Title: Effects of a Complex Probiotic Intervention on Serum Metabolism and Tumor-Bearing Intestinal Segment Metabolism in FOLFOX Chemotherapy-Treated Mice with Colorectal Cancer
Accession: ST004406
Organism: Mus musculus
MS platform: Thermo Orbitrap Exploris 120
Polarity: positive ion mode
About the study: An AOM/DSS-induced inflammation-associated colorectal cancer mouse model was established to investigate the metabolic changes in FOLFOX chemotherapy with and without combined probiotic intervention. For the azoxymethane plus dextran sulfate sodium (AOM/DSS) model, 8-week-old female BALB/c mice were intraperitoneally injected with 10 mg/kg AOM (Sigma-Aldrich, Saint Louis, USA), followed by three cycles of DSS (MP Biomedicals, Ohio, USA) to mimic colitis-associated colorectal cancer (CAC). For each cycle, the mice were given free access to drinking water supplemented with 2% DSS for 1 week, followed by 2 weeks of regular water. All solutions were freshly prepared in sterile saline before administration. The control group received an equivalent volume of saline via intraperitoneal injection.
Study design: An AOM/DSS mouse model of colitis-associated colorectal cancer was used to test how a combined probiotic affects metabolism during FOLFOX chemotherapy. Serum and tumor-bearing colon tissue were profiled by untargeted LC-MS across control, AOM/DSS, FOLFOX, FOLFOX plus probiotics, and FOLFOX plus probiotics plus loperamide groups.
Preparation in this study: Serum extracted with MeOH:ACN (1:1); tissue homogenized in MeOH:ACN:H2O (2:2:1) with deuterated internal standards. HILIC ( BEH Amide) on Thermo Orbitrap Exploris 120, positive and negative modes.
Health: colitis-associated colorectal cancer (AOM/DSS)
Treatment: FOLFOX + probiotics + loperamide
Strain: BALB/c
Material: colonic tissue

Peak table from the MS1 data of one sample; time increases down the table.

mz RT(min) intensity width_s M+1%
274.165 2.41 8.1e5 3 -
316.212 2.41 5.2e5 3 -
253.118 2.41 4.5e5 3 -
586.252 2.41 4.2e5 3 -
126.102 2.41 3.2e5 21 -
267.095 2.41 2.2e5 12 -
118.086 2.42 1.3e6 16 6
130.123 2.42 9.3e5 9 -
347.150 2.42 5.3e5 3 -
89.071 2.42 3.0e5 19 -
170.129 2.42 2.8e5 13 -
180.978 2.42 2.7e5 12 -
168.025 2.43 5.2e5 14 -
113.107 2.43 4.7e5 13 -
223.094 2.43 3.9e5 8 -
104.992 2.43 3.6e5 14 -
300.181 2.44 1.0e6 3 -
118.122 2.44 4.6e5 4 -
116.107 2.44 3.1e5 5 -
583.324 2.46 2.8e6 3 29
170.081 2.46 2.3e6 3 8
601.335 2.46 1.9e6 3 32
219.134 2.46 1.7e6 9 -
219.080 2.46 1.6e6 3 11
623.317 2.46 1.6e6 3 27
90.091 2.46 1.3e6 5 -
227.086 2.46 1.1e6 3 -
72.081 2.46 9.1e5 19 -
243.060 2.46 7.8e5 3 -
498.283 2.46 7.6e5 3 24
639.291 2.46 6.9e5 3 -
127.105 2.46 4.2e5 6 -
160.042 2.46 3.4e5 3 -
159.088 2.46 3.1e5 9 -
248.103 2.46 2.8e5 10 -
618.361 2.46 2.7e5 3 -
339.107 2.46 2.4e5 4 -
766.414 2.47 2.1e6 3 41
391.093 2.47 9.4e5 3 -
413.156 2.47 8.6e5 3 29
226.024 2.47 8.3e5 4 -
220.108 2.47 7.4e5 7 -
540.195 2.47 7.1e5 3 -
227.103 2.47 6.7e5 13 -
190.086 2.47 6.3e5 4 -
232.108 2.47 6.3e5 3 -
734.569 2.47 5.5e5 7 39
359.265 2.47 5.2e5 3 -
301.151 2.47 5.0e5 3 -
256.097 2.47 5.0e5 3 -
283.129 2.47 4.6e5 3 -
270.059 2.47 4.6e5 4 -
399.260 2.47 4.4e5 3 -
150.006 2.47 4.3e5 7 -
315.166 2.47 3.4e5 5 -
758.569 2.47 3.4e5 6 -
283.069 2.47 3.3e5 5 -
375.117 2.47 2.8e5 3 -
289.011 2.47 2.6e5 4 -
203.139 2.48 2.4e6 3 11
103.054 2.48 2.4e6 4 8
149.060 2.48 1.7e6 4 10
210.050 2.48 1.7e6 4 -
248.077 2.48 1.4e6 4 19
534.191 2.48 1.1e6 3 -
264.054 2.48 1.0e6 4 -
167.084 2.48 9.3e5 3 -
394.161 2.48 8.7e5 3 -
245.059 2.48 8.5e5 4 -
131.049 2.48 8.4e5 5 -
260.053 2.48 7.4e5 6 -
289.103 2.48 6.3e5 4 -
371.124 2.48 6.1e5 3 -
353.135 2.48 6.0e5 3 -
282.027 2.48 5.6e5 3 -
703.575 2.48 4.8e5 7 -
359.229 2.48 4.8e5 5 -
162.055 2.48 4.0e5 7 -
332.182 2.48 3.9e5 3 -
387.085 2.48 3.7e5 3 -
410.139 2.48 3.7e5 3 -
286.036 2.48 3.6e5 3 -
760.584 2.48 3.6e5 7 -
254.113 2.48 3.4e5 3 -
373.281 2.48 3.3e5 3 -
782.569 2.48 2.9e5 6 45
228.027 2.48 2.8e5 7 -
407.068 2.48 2.7e5 3 -
207.113 2.48 2.4e5 3 -
286.088 2.48 2.4e5 7 -
456.282 2.48 2.4e5 3 -
786.600 2.48 2.3e5 7 -
77.039 2.48 2.2e5 3 -
85.076 2.49 1.6e6 11 -
205.061 2.49 1.5e6 15 -
567.191 2.49 1.2e6 3 -
410.190 2.49 1.1e6 4 19
589.173 2.49 1.0e6 3 -
128.095 2.49 9.5e5 9 -
225.123 2.49 6.5e5 8 -
